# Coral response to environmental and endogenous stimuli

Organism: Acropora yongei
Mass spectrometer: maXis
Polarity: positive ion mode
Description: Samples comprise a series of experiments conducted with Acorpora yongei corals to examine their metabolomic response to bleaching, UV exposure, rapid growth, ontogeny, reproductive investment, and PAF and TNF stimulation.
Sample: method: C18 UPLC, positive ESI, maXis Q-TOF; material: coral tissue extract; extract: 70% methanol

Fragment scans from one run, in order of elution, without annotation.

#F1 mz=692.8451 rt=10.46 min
158.9679: 48,
159.0357: 21,
200.9553: 13,
216.9244: 23,
218.9214: 13,
226.9552: 100,
265.9599: 14,
285.9309: 14,
286.9076: 13,
312.0361: 12,
337.9192: 12,
341.9186: 13,
352.9013: 55,
404.9224: 12,
422.8838: 13,
422.8899: 20,
453.1688: 14,
472.9269: 14,
476.8865: 14,
486.3551: 18,
505.3076: 13,
540.8597: 13

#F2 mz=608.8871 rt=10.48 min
123.0475: 14,
158.9685: 15,
200.9535: 69,
226.9538: 25,
242.9376: 17,
249.1559: 18,
265.9581: 22,
268.9410: 26,
268.9678: 17,
270.9808: 72,
271.9815: 26,
329.2430: 18,
336.9259: 100,
378.9212: 14,
399.2102: 17,
404.9168: 40,
406.9531: 14,
421.9271: 16,
472.9144: 20,
503.2829: 16,
540.9058: 14,
605.3421: 18

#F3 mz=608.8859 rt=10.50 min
132.9889: 12,
135.0053: 27,
136.0147: 16,
136.8306: 10,
158.9660: 17,
162.9391: 10,
200.9549: 100,
201.9572: 14,
226.9528: 14,
245.9710: 12,
265.9636: 20,
268.9397: 11,
270.9880: 10,
298.9102: 10,
301.9724: 11,
311.9335: 11,
336.9281: 43,
346.3185: 12,
379.0988: 12,
425.8517: 16,
443.9583: 11,
576.9068: 13

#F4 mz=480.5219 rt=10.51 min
163.0737: 14,
190.9324: 17,
200.9603: 9,
217.9413: 14,
228.2222: 13,
229.2335: 12,
242.2930: 15,
252.9678: 12,
257.2941: 18,
285.2913: 12,
288.1422: 8,
298.9161: 12,
304.8878: 11,
312.3344: 10,
343.1334: 11,
371.1778: 11,
373.1281: 14,
412.1321: 11,
414.2722: 11,
477.1725: 9,
478.9914: 10,
480.5243: 100

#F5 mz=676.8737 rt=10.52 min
135.0046: 36,
135.0531: 16,
144.1040: 14,
158.9682: 17,
163.0380: 14,
200.9541: 100,
202.9824: 16,
226.9514: 49,
265.9697: 27,
268.9381: 27,
270.9806: 56,
294.9277: 16,
336.9284: 26,
362.9253: 17,
404.9077: 24,
406.9004: 17,
441.2617: 21,
540.8769: 19,
555.1793: 15,
628.7524: 15,
640.9371: 16,
673.5335: 16

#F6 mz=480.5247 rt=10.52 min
135.0105: 56,
158.9700: 72,
164.0178: 70,
198.1097: 91,
226.9549: 64,
251.1225: 72,
256.2665: 62,
256.3053: 66,
263.1689: 100,
270.3096: 52,
280.2080: 78,
312.8655: 62,
343.1405: 67,
343.2253: 61,
416.1941: 61,
417.2422: 58,
431.8520: 67,
441.3119: 56,
462.4631: 62,
465.2234: 58,
478.3336: 58,
478.4816: 67

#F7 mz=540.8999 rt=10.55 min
129.9947: 12,
130.9904: 8,
135.0051: 25,
158.9595: 12,
159.9761: 15,
197.9778: 11,
200.9530: 100,
204.0866: 13,
210.0863: 10,
226.9513: 18,
265.9686: 12,
268.9303: 8,
269.9429: 11,
270.2831: 9,
270.9778: 8,
280.1676: 10,
336.9418: 10,
344.8380: 12,
355.1620: 10,
446.8261: 10,
539.3108: 8,
539.3234: 11

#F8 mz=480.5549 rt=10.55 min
123.1243: 13,
137.0609: 13,
138.9429: 11,
147.1152: 11,
175.9618: 11,
188.9162: 10,
200.9741: 9,
214.2576: 13,
230.9507: 10,
231.0536: 10,
240.9309: 10,
242.2895: 10,
256.2640: 8,
288.1923: 13,
298.8777: 9,
305.1409: 8,
317.2027: 9,
337.2049: 11,
343.1216: 9,
383.2906: 8,
478.4984: 8,
480.5485: 100

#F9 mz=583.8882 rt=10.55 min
107.9676: 17,
158.9683: 30,
174.9364: 12,
174.9601: 16,
176.9426: 14,
226.9562: 100,
226.9938: 20,
241.0236: 17,
242.9312: 13,
244.9447: 18,
244.9759: 14,
261.0774: 13,
264.9310: 15,
301.1493: 21,
313.8762: 15,
330.8869: 17,
352.8817: 16,
380.9642: 14,
405.9571: 14,
413.1784: 14,
518.4167: 14,
519.2871: 13

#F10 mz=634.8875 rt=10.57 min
90.9751: 9,
158.9648: 26,
161.1452: 4,
200.9582: 7,
216.9168: 6,
226.9525: 100,
227.0359: 5,
227.9533: 8,
247.1362: 5,
288.0945: 5,
294.9326: 9,
296.9062: 6,
362.9261: 17,
364.9308: 5,
366.9084: 4,
395.1161: 5,
403.2672: 5,
430.9116: 6,
467.4191: 6,
579.2698: 5,
587.5521: 5,
598.4025: 5

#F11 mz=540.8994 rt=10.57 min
129.9912: 14,
132.9911: 13,
135.0040: 77,
158.9607: 13,
165.0874: 16,
197.9807: 14,
200.9522: 100,
201.9478: 18,
202.0449: 10,
226.9518: 25,
240.9249: 13,
242.9400: 12,
270.9799: 18,
294.9480: 11,
312.1968: 10,
328.9207: 12,
329.2529: 15,
420.8677: 16,
471.3254: 17,
473.2457: 12,
474.4283: 12,
502.5272: 12

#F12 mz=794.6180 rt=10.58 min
134.9998: 14,
158.9623: 25,
184.0746: 100,
185.0791: 17,
193.0858: 15,
226.9518: 45,
316.9725: 19,
338.2328: 16,
343.2435: 18,
348.1760: 13,
420.8677: 13,
432.8945: 15,
439.1486: 13,
447.9166: 19,
590.9192: 18,
608.5223: 14,
613.5401: 13,
620.9219: 14,
633.9174: 16,
736.1301: 15,
791.5677: 32,
792.5731: 33

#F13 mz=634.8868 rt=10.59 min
90.9819: 4,
128.9555: 5,
140.9631: 4,
158.9656: 27,
159.9728: 4,
178.1335: 5,
226.9528: 100,
227.9603: 4,
228.9575: 5,
257.0770: 6,
270.9710: 6,
278.1895: 4,
287.2509: 5,
294.9382: 11,
295.0884: 5,
298.9168: 5,
362.9262: 17,
364.9315: 4,
367.2771: 7,
430.9153: 4,
434.9013: 4,
502.8564: 7

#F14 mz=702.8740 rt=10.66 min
117.0923: 4,
158.9661: 11,
199.9319: 3,
226.9520: 100,
227.9599: 4,
239.9747: 4,
256.0188: 4,
285.1300: 3,
294.9366: 13,
295.1535: 3,
362.9289: 21,
363.9441: 3,
364.9392: 6,
420.8887: 4,
426.1803: 4,
430.9123: 10,
498.9060: 3,
561.4668: 3,
571.5037: 4,
638.8835: 3,
645.5306: 5,
700.4302: 4

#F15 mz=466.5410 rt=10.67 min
158.9651: 77,
204.1752: 77,
215.0862: 61,
225.9849: 69,
226.9102: 31,
226.9505: 91,
242.2894: 78,
249.1523: 83,
261.0779: 58,
279.0800: 100,
325.1064: 62,
338.1747: 72,
393.2122: 72,
397.1605: 52,
422.4907: 61,
427.3314: 62,
443.0405: 53,
464.2926: 69

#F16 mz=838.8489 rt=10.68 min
158.9677: 12,
200.9533: 10,
216.9319: 13,
226.9520: 92,
227.9609: 11,
242.9250: 8,
294.9383: 22,
314.9992: 10,
362.9299: 52,
363.9358: 12,
430.9156: 100,
431.9219: 13,
437.8784: 8,
464.5031: 9,
498.9076: 27,
525.2008: 9,
551.8417: 8,
566.8834: 18,
567.8656: 9,
631.1608: 11,
634.8671: 10,
678.7587: 11

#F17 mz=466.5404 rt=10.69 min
128.9556: 4,
129.9905: 16,
136.0728: 8,
158.9645: 13,
198.1800: 6,
225.9402: 5,
226.9434: 8,
228.7699: 4,
235.1225: 5,
242.2957: 8,
256.0508: 5,
265.9595: 5,
279.1134: 8,
312.0181: 5,
319.2129: 7,
378.3284: 6,
399.1701: 7,
416.0079: 7,
464.3444: 8,
466.5360: 100

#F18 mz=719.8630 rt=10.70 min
151.1327: 20,
200.9570: 22,
226.9545: 100,
242.9241: 28,
243.9435: 26,
244.9298: 17,
265.9712: 20,
294.9330: 16,
310.9272: 28,
311.9281: 19,
352.8975: 20,
362.9228: 23,
378.9209: 18,
379.9151: 30,
381.3010: 19,
404.9283: 23,
462.8746: 17,
498.9255: 19,
514.9037: 17,
516.9283: 19,
537.7949: 18,
716.4752: 24

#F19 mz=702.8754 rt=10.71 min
158.9641: 13,
199.9628: 5,
216.9165: 4,
219.7931: 4,
226.9522: 100,
227.9631: 16,
228.9543: 5,
242.9279: 5,
243.9401: 5,
244.9046: 4,
294.9383: 9,
362.9243: 44,
363.9374: 4,
430.9152: 9,
462.9898: 4,
468.3064: 6,
498.8984: 7,
516.8691: 4,
571.8033: 4,
613.5507: 5,
642.1622: 4,
699.4928: 8

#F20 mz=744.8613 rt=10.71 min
132.9897: 17,
158.9625: 20,
200.9530: 21,
226.9471: 36,
265.9626: 27,
270.9776: 32,
336.9289: 48,
337.9404: 18,
338.9619: 30,
362.9256: 32,
401.9441: 16,
404.9124: 100,
406.9167: 22,
406.9501: 39,
430.9092: 25,
469.9443: 17,
472.9037: 63,
473.0427: 18,
473.9075: 19,
474.9395: 29,
514.8802: 19,
537.9605: 18

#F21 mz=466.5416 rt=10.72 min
129.9881: 12,
181.0860: 14,
190.0835: 16,
197.9754: 17,
198.0090: 15,
198.2106: 9,
226.9538: 13,
227.9516: 15,
240.9221: 12,
242.9620: 20,
243.2837: 13,
265.9755: 20,
268.7415: 8,
271.0071: 10,
280.3014: 11,
298.3589: 18,
329.1702: 15,
330.2434: 17,
393.2042: 7,
402.1375: 8,
464.2903: 14,
466.5367: 100

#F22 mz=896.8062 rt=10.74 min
158.9652: 19,
159.9643: 15,
226.9540: 100,
227.9668: 19,
270.9819: 17,
294.9410: 26,
352.9012: 18,
362.9210: 27,
404.9027: 15,
418.9272: 16,
420.8878: 28,
430.9139: 26,
436.8875: 15,
486.9161: 31,
489.9333: 16,
498.8941: 26,
500.3843: 17,
516.9235: 17,
556.8679: 15,
558.9326: 16,
676.8554: 14,
763.4918: 16

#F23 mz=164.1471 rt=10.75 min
93.0715: 6,
103.0520: 6,
106.0678: 7,
119.0755: 9,
120.0831: 29,
121.0890: 20,
134.0983: 100,
134.9077: 3,
135.1058: 82,
136.1062: 8,
136.8354: 3,
137.1499: 7,
146.0938: 6,
147.0553: 6,
148.1120: 18,
149.1204: 30,
164.1440: 19

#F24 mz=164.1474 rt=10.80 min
93.0734: 25,
94.0667: 15,
97.0921: 11,
106.0698: 16,
107.0723: 11,
117.0712: 12,
118.0548: 11,
119.0740: 23,
120.0814: 49,
120.1092: 9,
121.0858: 30,
122.0582: 10,
122.0956: 10,
133.0774: 9,
134.0987: 100,
135.1059: 88,
136.0775: 10,
136.1059: 9,
146.0961: 8,
148.1146: 48,
149.1207: 53,
150.1240: 18

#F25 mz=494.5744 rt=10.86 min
100.1115: 51,
118.9733: 38,
158.9627: 59,
186.0608: 41,
221.1141: 32,
226.9548: 100,
230.9301: 28,
241.9272: 38,
250.1398: 40,
254.1405: 56,
263.8993: 30,
289.0044: 39,
301.2294: 55,
311.1644: 32,
349.1911: 35,
359.1609: 36,
373.8706: 43,
382.2870: 31,
397.3471: 44,
452.3339: 36,
491.4413: 30,
491.9885: 28

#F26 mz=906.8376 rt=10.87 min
135.0069: 8,
158.9666: 13,
174.9419: 8,
221.1465: 8,
226.9545: 42,
294.9492: 9,
315.1861: 8,
362.9274: 26,
363.9274: 19,
364.9429: 8,
430.9138: 100,
432.9139: 9,
435.1545: 8,
498.9048: 28,
499.8634: 8,
500.9274: 8,
515.8876: 7,
566.8927: 23,
647.8938: 8,
658.3658: 9,
726.8031: 9,
838.8486: 8

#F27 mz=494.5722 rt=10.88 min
127.1112: 8,
135.0037: 12,
150.1433: 14,
158.9675: 10,
200.9518: 8,
216.9317: 11,
226.9551: 10,
238.1653: 10,
260.1686: 14,
289.1564: 9,
300.1800: 13,
313.8907: 10,
323.1142: 13,
358.2108: 11,
381.2950: 9,
391.1704: 9,
398.8596: 10,
452.3678: 14,
454.3801: 9,
467.3291: 14,
492.5403: 9,
494.5663: 100

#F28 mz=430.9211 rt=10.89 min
90.9783: 21,
103.9505: 6,
132.9886: 4,
158.9642: 100,
159.0777: 5,
159.9663: 11,
160.9740: 7,
163.1699: 6,
165.0949: 5,
186.0956: 6,
201.1263: 5,
226.9518: 19,
227.9497: 11,
261.0998: 6,
301.1491: 5,
364.1708: 4,
368.2114: 4,
369.1973: 5,
376.2166: 5,
428.3312: 6,
429.2516: 7,
429.4146: 7

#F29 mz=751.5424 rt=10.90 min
158.9637: 24,
210.0371: 16,
216.9195: 14,
226.9505: 48,
227.9601: 17,
231.0353: 16,
270.9737: 14,
298.9084: 14,
338.9722: 18,
394.8744: 21,
404.9270: 14,
422.8917: 17,
430.9418: 16,
434.8810: 23,
497.3073: 21,
530.8514: 15,
548.7681: 13,
677.4752: 15,
684.5396: 13,
710.3950: 13,
743.7949: 13,
751.5349: 100

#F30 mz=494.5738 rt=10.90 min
135.0020: 32,
150.1332: 63,
158.9656: 93,
170.9661: 52,
226.9484: 64,
242.2826: 84,
247.1141: 49,
274.9588: 55,
288.1651: 37,
288.8817: 46,
288.9257: 46,
289.0509: 40,
317.1635: 50,
321.2418: 44,
354.9181: 48,
358.1498: 29,
383.2164: 37,
426.2943: 45,
430.8468: 44,
467.3325: 38,
492.5511: 100,
492.7819: 48
